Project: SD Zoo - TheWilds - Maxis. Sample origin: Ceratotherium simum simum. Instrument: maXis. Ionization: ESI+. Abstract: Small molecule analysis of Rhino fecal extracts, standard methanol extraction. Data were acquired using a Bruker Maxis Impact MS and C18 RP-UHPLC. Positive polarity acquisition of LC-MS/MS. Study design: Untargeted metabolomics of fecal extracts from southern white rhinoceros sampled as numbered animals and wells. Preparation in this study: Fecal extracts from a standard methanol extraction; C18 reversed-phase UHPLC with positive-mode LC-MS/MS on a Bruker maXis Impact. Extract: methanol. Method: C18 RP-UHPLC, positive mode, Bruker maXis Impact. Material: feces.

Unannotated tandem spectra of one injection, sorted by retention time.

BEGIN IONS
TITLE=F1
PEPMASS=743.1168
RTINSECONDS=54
105.070 15
122.095 13
123.105 4
558.017 4
622.027 100
623.035 20
END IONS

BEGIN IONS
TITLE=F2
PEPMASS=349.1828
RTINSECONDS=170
125.095 4
130.069 4
163.039 5
170.064 6
177.099 4
190.057 4
200.127 4
219.037 4
231.060 4
231.114 13
233.107 6
237.104 4
303.075 4
333.111 7
347.157 4
349.183 100
END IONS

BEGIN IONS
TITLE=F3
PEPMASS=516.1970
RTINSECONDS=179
148.073 8
267.117 5
295.108 15
311.101 4
313.119 100
314.122 27
315.129 7
339.098 21
454.193 5
514.274 6
END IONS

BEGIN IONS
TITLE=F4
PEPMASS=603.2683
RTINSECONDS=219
227.060 17
245.070 40
246.073 4
263.080 73
264.084 7
415.164 100
416.169 21
417.168 5
433.175 5
END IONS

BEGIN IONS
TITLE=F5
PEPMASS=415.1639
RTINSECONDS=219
137.059 5
182.118 7
189.046 6
209.051 13
209.079 5
227.059 58
245.070 100
246.075 11
263.080 84
264.084 11
281.090 8
343.089 8
413.255 15
415.164 5
END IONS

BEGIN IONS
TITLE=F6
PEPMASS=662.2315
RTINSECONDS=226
267.101 19
295.097 100
296.100 19
313.108 11
END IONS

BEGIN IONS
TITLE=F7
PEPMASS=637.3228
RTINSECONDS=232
287.139 12
305.152 14
306.155 6
321.143 7
327.132 5
343.165 34
344.174 100
345.177 24
469.259 19
470.260 8
512.241 13
513.243 5
637.320 44
END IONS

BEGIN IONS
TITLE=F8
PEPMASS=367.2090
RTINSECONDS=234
123.043 7
130.086 7
135.123 6
149.060 5
161.099 6
163.074 5
165.051 7
167.045 6
170.997 6
193.080 9
199.145 6
202.033 5
212.092 6
222.146 6
248.165 5
255.170 5
348.178 6
365.190 12
367.209 100
END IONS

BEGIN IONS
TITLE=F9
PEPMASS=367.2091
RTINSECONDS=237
97.063 5
107.085 4
119.087 6
123.041 7
123.081 8
133.074 6
159.079 6
161.096 4
171.117 7
173.096 4
181.089 6
185.100 5
216.114 5
222.114 11
229.059 5
229.119 4
241.078 4
259.083 7
276.039 4
277.100 4
291.131 4
303.171 5
349.199 9
365.192 11
367.208 100
END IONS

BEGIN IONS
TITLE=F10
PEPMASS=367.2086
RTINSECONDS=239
109.064 3
111.081 6
123.044 4
133.104 5
147.114 3
150.091 3
163.071 4
165.069 3
181.084 6
195.061 3
201.093 3
209.075 3
222.112 3
225.046 3
297.080 3
307.110 3
365.149 4
365.194 10
367.209 100
END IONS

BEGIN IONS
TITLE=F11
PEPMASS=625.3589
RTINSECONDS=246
477.988 5
540.007 11
558.018 4
622.029 100
623.031 23
END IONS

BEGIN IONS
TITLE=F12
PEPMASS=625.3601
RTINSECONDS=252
477.991 6
540.006 11
622.028 100
623.031 23
END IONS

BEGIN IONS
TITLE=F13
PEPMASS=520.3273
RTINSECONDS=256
105.070 4
107.052 5
123.045 4
125.058 5
147.117 4
151.075 4
159.119 5
164.079 4
165.054 4
195.101 6
215.179 4
235.129 6
248.161 5
251.123 6
267.124 4
283.108 4
293.167 4
402.264 7
420.279 8
465.330 7
466.341 6
477.138 5
517.245 4
517.279 6
517.319 5
518.308 7
520.327 100
END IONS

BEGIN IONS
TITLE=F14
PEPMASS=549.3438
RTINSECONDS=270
137.054 5
246.078 5
257.164 5
261.111 6
299.175 43
300.182 100
301.187 25
302.184 5
424.262 14
425.265 31
426.274 8
427.275 4
501.121 4
547.335 12
549.343 38
END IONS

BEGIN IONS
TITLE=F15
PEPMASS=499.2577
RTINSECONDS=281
251.095 5
269.106 31
287.116 56
288.120 8
305.126 100
306.129 10
323.141 11
499.264 12
END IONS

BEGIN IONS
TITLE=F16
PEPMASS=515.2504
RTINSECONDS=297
97.068 8
109.102 7
123.038 10
137.058 15
163.114 8
169.086 7
179.067 7
179.107 10
181.086 10
183.065 8
187.030 7
195.103 10
209.078 15
211.094 10
211.134 8
228.132 9
237.100 9
239.123 9
249.171 9
251.092 8
255.123 20
267.036 7
267.120 9
289.143 7
293.168 7
311.172 8
317.167 12
329.157 10
379.092 8
381.319 11
421.101 7
500.337 100
501.339 25
513.267 16
513.325 11
END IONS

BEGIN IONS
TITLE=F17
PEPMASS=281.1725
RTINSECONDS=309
81.069 13
105.069 15
118.041 20
123.041 30
124.015 12
133.066 12
149.022 33
152.011 57
153.018 19
158.035 32
186.068 14
195.039 17
197.063 32
203.055 13
213.060 21
214.065 31
229.086 69
241.050 20
242.060 100
252.039 18
253.050 32
269.045 29
270.052 62
279.096 13
279.119 13
END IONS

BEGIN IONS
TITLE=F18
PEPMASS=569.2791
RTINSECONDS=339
97.066 2
123.041 9
137.056 2
179.076 2
193.082 2
209.079 6
220.035 2
223.091 2
235.094 2
251.128 2
256.133 4
267.120 4
279.127 3
295.147 2
296.116 2
297.248 3
299.258 7
325.167 2
387.136 2
488.266 3
499.271 2
513.278 2
531.307 2
553.254 2
567.262 3
567.361 5
569.275 100
END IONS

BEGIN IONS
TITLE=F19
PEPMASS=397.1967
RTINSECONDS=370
93.070 6
95.088 5
109.101 4
121.102 6
123.040 7
137.099 4
161.134 8
179.048 5
193.086 5
209.079 5
249.113 3
255.213 3
329.203 4
379.315 6
397.201 100
END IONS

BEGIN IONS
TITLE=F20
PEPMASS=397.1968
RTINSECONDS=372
93.069 5
101.061 4
105.069 5
107.086 10
121.099 5
123.040 16
133.103 5
135.117 7
145.101 5
147.118 8
149.131 7
151.113 5
161.131 6
169.095 5
173.132 4
175.147 8
189.165 6
193.083 5
203.181 6
207.066 6
209.081 7
215.175 6
223.093 4
296.292 5
346.203 4
380.319 5
395.196 5
397.200 100
END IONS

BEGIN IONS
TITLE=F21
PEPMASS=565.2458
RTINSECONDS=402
95.087 2
123.044 3
179.068 3
195.099 2
209.081 3
249.109 2
310.315 2
321.169 2
327.140 3
345.246 2
402.902 2
473.290 2
491.299 2
507.243 3
538.262 2
563.337 2
565.244 100
END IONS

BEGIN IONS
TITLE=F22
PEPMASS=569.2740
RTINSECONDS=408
123.042 7
123.081 5
165.087 4
179.069 5
179.104 5
181.076 5
195.097 7
209.079 5
209.114 5
251.124 6
255.122 5
267.119 10
271.122 8
295.126 7
309.167 5
311.148 6
325.154 5
329.156 7
355.208 4
449.207 4
479.243 9
549.255 8
551.278 7
566.271 12
567.262 15
567.352 7
569.275 100
END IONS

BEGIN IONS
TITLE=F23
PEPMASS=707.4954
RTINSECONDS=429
137.058 6
181.080 7
183.065 5
193.084 5
211.095 5
231.052 4
267.121 6
385.186 5
705.508 9
707.494 100
END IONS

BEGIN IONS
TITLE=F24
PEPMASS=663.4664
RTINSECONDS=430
123.041 9
151.073 4
181.082 5
209.078 6
223.095 5
311.141 5
345.206 5
365.194 6
393.227 7
661.349 6
661.453 5
663.466 100
END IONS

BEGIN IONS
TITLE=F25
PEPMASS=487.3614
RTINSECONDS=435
69.071 3
80.948 5
123.043 4
127.074 4
133.100 15
147.085 5
179.073 3
195.101 3
209.078 4
211.093 3
223.096 4
239.124 3
487.361 100
END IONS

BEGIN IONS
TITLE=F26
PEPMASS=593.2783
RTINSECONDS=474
121.100 1
123.041 5
132.990 1
147.000 1
165.053 2
181.082 3
183.063 1
197.079 2
209.080 1
211.095 2
231.099 2
237.110 4
253.105 2
255.124 1
309.140 1
311.148 2
329.158 1
340.361 1
351.171 1
401.210 2
447.219 2
448.220 1
459.218 2
460.239 1
461.240 2
462.242 1
463.250 2
505.221 2
533.255 19
534.257 6
565.235 1
590.403 1
591.369 2
593.278 100
END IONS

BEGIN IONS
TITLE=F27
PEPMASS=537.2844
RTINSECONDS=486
137.057 2
177.091 1
179.066 1
183.063 2
191.104 1
193.086 2
209.080 2
221.119 1
247.089 1
255.122 2
291.158 2
293.135 2
295.154 2
299.071 1
323.148 1
349.169 1
407.217 1
435.222 2
436.262 2
437.271 6
447.216 1
449.212 2
450.238 1
463.243 2
479.245 1
480.264 2
507.282 3
508.252 2
509.295 5
510.298 2
535.271 20
537.286 100
END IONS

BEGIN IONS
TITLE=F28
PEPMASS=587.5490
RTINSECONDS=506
99.045 6
123.042 15
137.059 10
153.054 7
163.078 4
175.036 5
179.104 6
181.085 6
183.060 9
195.100 6
197.077 14
200.948 8
211.096 14
223.096 6
237.108 10
239.091 6
267.118 6
277.140 4
295.151 7
585.302 5
587.549 100
END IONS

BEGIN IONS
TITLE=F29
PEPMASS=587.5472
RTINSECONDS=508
123.045 17
137.056 4
177.085 4
179.103 6
181.084 12
191.066 4
193.082 4
195.098 8
197.081 4
197.118 4
209.082 8
211.096 4
221.116 5
223.094 5
225.075 4
249.085 4
251.090 4
251.124 6
253.102 6
253.142 6
255.119 6
271.118 4
313.165 4
325.164 7
329.155 8
339.177 5
397.219 5
585.409 4
587.549 100
END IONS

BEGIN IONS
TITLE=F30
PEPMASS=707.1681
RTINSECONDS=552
80.949 6
123.041 17
137.055 10
139.074 4
179.101 4
181.083 17
193.084 8
197.080 11
211.094 9
223.094 4
237.110 11
251.127 5
253.139 4
255.059 4
255.118 8
265.101 5
267.119 4
269.135 6
295.115 6
311.159 5
313.128 4
313.160 4
329.150 11
341.157 10
357.079 4
361.170 4
365.195 5
367.168 4
369.176 4
385.185 6
387.194 5
395.166 4
399.197 8
403.175 4
705.375 9
707.167 100
END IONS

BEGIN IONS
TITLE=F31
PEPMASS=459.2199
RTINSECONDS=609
80.949 10
121.064 22
123.042 100
125.021 27
137.057 71
138.063 19
139.070 12
158.963 11
163.076 12
165.052 31
175.035 9
177.088 10
179.068 22
179.103 11
181.083 56
183.063 64
193.084 36
195.100 21
197.077 62
209.079 16
211.094 12
223.094 10
237.111 19
239.087 11
251.121 13
253.108 23
253.137 12
255.120 98
267.120 16
269.137 44
270.144 9
297.133 14
329.162 13
457.237 21
457.315 20
459.216 21
END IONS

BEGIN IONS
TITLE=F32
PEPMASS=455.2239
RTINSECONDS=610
121.062 25
123.041 86
125.021 16
137.059 44
139.076 14
163.074 13
164.078 18
165.051 26
179.070 20
179.104 17
181.084 52
183.061 21
191.031 11
193.083 39
195.097 22
197.078 26
207.064 11
207.096 15
209.078 100
221.114 11
223.093 33
235.128 16
237.110 50
249.109 11
253.105 11
253.142 11
255.121 16
267.119 30
269.135 23
295.148 24
311.143 10
325.162 27
351.176 11
453.212 11
453.257 12
455.223 24
END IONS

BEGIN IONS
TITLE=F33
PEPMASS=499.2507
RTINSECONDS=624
90.976 16
121.062 17
123.042 100
137.058 33
138.064 12
151.074 14
158.965 13
163.074 13
165.054 17
179.069 18
179.104 25
181.083 78
183.063 30
193.083 36
195.100 39
197.079 48
209.078 23
221.115 12
223.095 31
226.953 14
235.095 13
235.132 29
237.109 69
237.147 13
251.125 24
253.104 11
255.118 43
279.159 13
293.135 15
295.151 38
309.166 35
311.150 20
351.175 13
369.189 23
497.270 24
499.257 16
END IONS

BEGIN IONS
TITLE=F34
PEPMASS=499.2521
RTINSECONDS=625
121.063 13
123.042 100
137.057 32
138.064 12
158.965 22
163.073 17
165.053 17
177.090 16
179.068 28
179.104 38
181.084 68
183.063 26
193.085 35
195.098 39
197.079 31
209.078 28
221.115 15
223.095 21
226.953 15
235.130 29
237.110 33
239.126 22
251.126 20
253.104 19
253.142 13
255.119 54
267.119 14
293.175 18
295.152 36
309.168 19
311.147 13
367.176 13
369.188 31
497.236 15
497.272 16
499.250 25
END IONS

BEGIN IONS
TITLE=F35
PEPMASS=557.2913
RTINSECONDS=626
121.062 23
123.042 97
137.058 30
138.064 25
165.053 26
177.088 28
179.067 30
179.103 22
181.083 98
183.062 39
193.083 29
195.099 100
197.079 55
209.080 40
211.092 23
221.115 24
223.096 38
235.128 30
237.110 62
251.125 29
253.106 32
253.140 32
255.118 48
267.120 32
269.138 23
279.156 27
283.118 28
295.151 33
309.169 31
311.149 60
313.162 25
329.156 32
369.187 30
555.277 34
555.316 30
557.295 51
END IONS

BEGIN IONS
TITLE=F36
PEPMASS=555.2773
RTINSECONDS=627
123.043 100
137.057 32
163.072 13
177.088 17
179.068 30
179.104 12
181.084 61
183.062 16
193.083 44
194.086 17
195.062 12
195.099 51
197.078 42
209.077 33
221.112 19
223.094 26
235.130 34
237.110 65
239.124 16
249.110 12
251.090 13
251.125 14
253.106 19
253.142 18
255.119 29
265.105 20
267.124 23
269.135 14
293.134 22
295.121 16
295.153 22
309.169 20
311.145 29
369.187 16
553.273 24
555.276 13
END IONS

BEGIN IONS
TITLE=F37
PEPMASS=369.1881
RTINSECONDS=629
80.947 8
121.064 19
122.064 10
123.042 56
125.019 14
137.057 19
138.065 16
163.074 10
165.052 21
177.088 15
179.068 37
179.105 20
181.084 62
183.064 64
191.103 9
193.084 9
195.101 16
197.079 20
197.114 11
209.076 38
221.115 18
223.093 32
235.128 17
237.110 100
238.111 15
239.088 10
253.143 9
255.122 34
265.109 8
279.161 10
295.150 23
309.133 10
309.173 12
367.172 19
367.209 14
369.189 32
END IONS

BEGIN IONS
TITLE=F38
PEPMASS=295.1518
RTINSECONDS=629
90.976 21
111.005 8
123.041 35
138.065 6
158.965 9
163.073 8
165.055 8
179.069 62
179.105 8
181.082 18
183.066 7
191.072 5
193.086 7
195.098 18
207.098 8
221.117 12
223.095 26
226.949 5
233.115 7
235.094 15
235.130 28
237.110 100
238.110 16
249.113 10
293.133 23
293.174 8
295.153 33
END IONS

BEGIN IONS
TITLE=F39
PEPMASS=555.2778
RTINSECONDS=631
123.042 100
125.020 15
137.057 37
165.050 16
177.087 15
179.068 32
179.105 15
181.083 69
183.064 18
193.083 30
195.100 52
197.079 41
209.082 35
216.923 29
223.094 36
226.950 17
235.130 19
237.110 35
251.125 23
253.106 28
253.138 17
255.120 31
267.120 19
281.136 17
293.139 18
293.171 15
295.153 32
309.132 16
309.164 24
311.147 27
329.157 22
351.181 16
367.167 16
369.185 16
553.286 25
555.278 20
END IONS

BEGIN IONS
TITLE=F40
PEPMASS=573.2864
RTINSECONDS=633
123.042 100
137.057 32
138.066 16
165.052 28
177.090 24
179.066 34
181.084 78
183.064 19
193.085 18
195.097 47
197.079 40
209.081 21
211.096 18
221.116 14
223.096 35
235.128 15
237.110 42
239.089 13
239.126 22
251.128 36
253.105 20
253.142 34
255.120 66
265.138 16
267.119 20
269.135 19
295.151 21
309.164 15
311.149 24
313.158 26
325.161 19
327.140 13
329.155 53
369.185 13
571.302 39
573.295 19
END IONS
